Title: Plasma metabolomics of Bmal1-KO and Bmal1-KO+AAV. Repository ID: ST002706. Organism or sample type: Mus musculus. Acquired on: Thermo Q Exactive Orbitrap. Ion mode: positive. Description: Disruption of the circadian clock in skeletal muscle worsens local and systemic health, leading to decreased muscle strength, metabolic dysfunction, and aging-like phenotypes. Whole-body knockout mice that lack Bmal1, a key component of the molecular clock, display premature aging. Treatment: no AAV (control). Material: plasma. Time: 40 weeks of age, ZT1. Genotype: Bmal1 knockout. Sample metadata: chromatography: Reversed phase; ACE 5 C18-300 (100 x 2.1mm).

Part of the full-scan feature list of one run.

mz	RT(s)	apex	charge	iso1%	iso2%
371.100	841	1.7e5	1	37	20
125.986	841	1.3e5	-	-	-
518.321	841	5.2e5	1	27	-
570.351	841	2.9e5	1	33	-
151.075	842	5.1e5	1	10	-
266.210	842	1.0e5	-	-	-
285.220	842	1.6e5	1	23	-
284.161	842	1.1e5	1	17	-
209.153	843	2.1e5	1	15	-
258.242	843	1.0e5	-	-	-
241.215	844	1.6e5	-	-	-
90.526	844	4.8e5	-	-	-
82.538	844	2.3e5	-	-	-
468.307	845	1.7e5	1	28	-
151.035	845	1.0e5	-	-	-
600.466	845	1.7e5	1	32	-
237.184	845	1.3e5	-	-	-
225.184	845	1.2e5	-	-	-
167.012	846	1.9e5	-	-	-
81.521	846	1.4e5	-	-	-
125.096	846	1.3e5	-	-	-
122.547	847	2.5e5	-	-	-
557.106	848	1.1e5	1	31	-
556.440	848	3.5e5	1	34	-
512.360	849	1.1e5	1	15	-
511.357	850	5.8e5	-	-	-
372.310	850	5.4e5	1	26	4
570.351	850	8.0e5	1	33	7
530.357	850	3.0e5	1	31	-
327.077	851	1.3e5	1	22	-
512.414	852	6.5e5	1	30	5
88.076	853	1.1e5	-	-	-
305.246	854	2.6e5	1	24	-
249.184	854	2.5e5	1	18	-
261.242	854	1.7e5	1	16	-
295.226	855	1.1e5	1	24	-
89.507	855	2.4e5	-	-	-
468.388	856	8.3e5	1	26	5
84.081	856	1.6e5	-	-	-
303.153	857	1.1e5	2	37	-
221.117	858	5.2e5	1	14	-
277.179	858	2.0e5	1	17	-
242.283	858	1.2e5	-	-	-
195.174	860	1.8e5	1	14	-
424.362	860	9.7e5	1	25	4
213.184	860	5.0e5	1	13	-
89.507	860	2.9e5	-	-	-
407.335	860	1.1e5	1	24	-
81.521	862	1.3e5	-	-	-
259.190	862	1.6e5	1	14	-
185.117	862	1.1e5	-	-	-
163.075	863	1.1e5	-	-	-
89.507	863	3.2e5	-	-	-
536.370	864	4.8e5	1	29	7
363.309	864	2.8e5	1	23	-
329.246	864	2.0e5	1	25	-
261.242	864	1.3e5	1	14	-
219.174	865	7.3e5	1	14	-
482.323	865	3.6e5	1	30	6
380.336	865	8.1e5	1	24	-
195.122	865	1.9e5	-	-	-
398.325	865	6.8e5	1	25	5
281.258	865	1.1e5	1	20	-
269.246	867	1.8e5	1	21	-
89.507	868	3.6e5	-	-	-
151.096	869	3.7e5	1	6	-
336.310	870	4.0e5	1	21	-
89.507	871	3.6e5	-	-	-
119.090	871	1.6e5	-	-	-
508.339	872	1.8e5	1	32	-
99.014	873	1.1e5	-	-	-
255.231	873	1.3e5	1	19	-
89.507	873	3.9e5	-	-	-
556.440	874	1.5e5	1	30	-
227.200	874	5.3e5	1	12	-
331.262	876	1.2e5	1	29	-
107.070	876	1.4e5	-	-	-
289.138	877	1.5e5	2	27	-
614.482	877	1.3e5	1	36	-
828.549	877	5.1e5	1	47	23
780.549	877	3.6e5	1	51	-
504.305	877	2.9e5	1	27	-
805.553	877	1.1e5	-	-	-
353.267	878	5.0e5	1	21	-
512.414	878	1.9e5	1	30	-
277.179	878	2.5e5	1	18	-
548.361	879	1.6e5	-	-	-
184.073	879	1.9e5	-	-	-
527.379	879	1.3e5	-	-	-
90.507	879	1.3e5	-	-	-
324.289	880	2.0e5	1	26	-
562.325	880	1.7e5	1	28	-
310.161	880	3.3e5	2	35	-
570.456	880	3.0e5	1	29	7
319.283	880	2.0e5	1	21	-
90.507	881	1.3e5	-	-	-
330.336	882	3.8e5	1	24	-
468.388	882	2.3e5	1	25	-
360.180	882	2.0e5	1	20	-
163.075	882	7.5e5	1	11	-
343.153	882	4.4e5	1	24	-
89.507	882	4.4e5	-	-	-
365.134	882	1.7e5	1	20	-
804.550	882	2.0e5	-	-	-
297.241	882	1.4e5	-	-	-
508.339	883	2.4e5	1	32	-
448.341	883	4.0e5	1	30	-
99.014	884	1.3e5	-	-	-
526.430	885	6.1e5	1	31	7
182.985	885	6.9e5	-	-	-
125.071	885	1.9e5	-	-	-
228.194	885	1.0e5	-	-	-
90.507	885	1.4e5	-	-	-
123.080	885	1.0e5	-	-	-
424.363	886	2.1e5	-	-	-
98.014	886	1.3e5	-	-	-
299.257	886	1.0e5	-	-	-
141.958	886	1.9e5	-	-	-
572.367	886	1.6e5	1	35	-
140.068	887	8.3e5	1	5	-
854.567	887	3.0e5	1	64	-
156.042	887	1.1e5	-	-	-
810.598	887	7.2e5	1	42	-
834.597	887	6.2e5	1	49	26
89.507	887	5.5e5	-	-	-
832.582	887	3.7e5	1	58	-
756.552	887	3.6e5	1	53	-
812.611	887	2.9e5	1	41	14
442.406	887	1.9e5	-	-	-
732.551	887	1.1e5	1	43	-
600.401	887	1.1e5	1	34	-
223.096	887	1.2e5	-	-	-
111.522	888	1.6e5	-	-	-
335.124	888	1.1e5	1	24	-
206.166	888	1.1e5	-	-	-
165.091	888	1.7e5	-	-	-
190.049	888	1.1e5	-	-	-
84.064	888	2.5e5	-	-	-
91.054	888	2.0e5	1	11	-
301.140	889	3.1e5	1	18	-
465.377	889	1.1e5	-	-	-
275.257	889	2.3e5	-	-	-
90.507	889	1.2e5	-	-	-
302.175	890	2.5e5	-	-	-
468.343	890	1.9e5	-	-	-
320.167	891	2.3e5	2	37	-
184.073	891	1.6e5	-	-	-
312.160	891	1.0e5	-	-	-
89.507	891	4.2e5	-	-	-
330.674	891	3.0e5	2	44	-
524.036	891	2.2e5	1	32	-
281.661	891	2.1e5	-	-	-
303.192	891	1.8e5	2	45	-
551.330	891	6.9e5	2	59	-
543.343	891	1.9e5	-	-	-
309.664	891	1.5e5	-	-	-
332.673	891	1.2e5	-	-	-
553.330	892	1.2e5	2	46	-
290.667	892	1.0e5	-	-	-
84.064	892	2.8e5	-	-	-
331.675	892	2.4e5	-	-	-
289.647	892	1.7e5	-	-	-
89.507	892	4.4e5	-	-	-
813.009	893	1.1e5	-	-	-
309.163	893	1.8e5	-	-	-
443.335	893	2.0e5	1	27	-
524.057	893	1.9e5	-	-	-
84.064	893	2.2e5	-	-	-
421.349	893	1.7e5	1	29	-
89.507	894	4.9e5	-	-	-
239.148	894	1.1e5	-	-	-
497.343	894	1.1e5	-	-	-
445.117	895	1.6e5	1	43	37
480.156	895	1.1e5	-	-	-
319.283	895	1.1e5	-	-	-
463.130	896	2.1e5	-	-	-
304.299	896	1.4e5	-	-	-
562.326	896	2.6e5	1	32	-
336.309	896	1.6e5	1	17	-
84.064	896	2.5e5	-	-	-
311.257	896	3.3e5	1	24	-
237.221	896	1.6e5	1	22	-
90.507	896	1.6e5	-	-	-
302.656	897	3.0e5	1	26	11
89.507	897	5.6e5	-	-	-
526.429	897	3.4e5	-	-	-
195.122	898	3.0e5	-	-	-
303.157	898	1.1e5	1	25	-
395.355	898	4.2e5	-	-	-
84.064	898	2.6e5	-	-	-
855.570	898	1.2e5	-	-	-
122.547	898	1.2e5	-	-	-
377.325	899	5.3e5	1	23	5
89.507	899	5.6e5	-	-	-
90.507	899	1.5e5	-	-	-
399.307	899	1.4e5	-	-	-
281.294	901	1.2e5	-	-	-
403.283	901	2.8e5	1	26	-
89.507	901	5.6e5	-	-	-
90.507	901	1.6e5	-	-	-
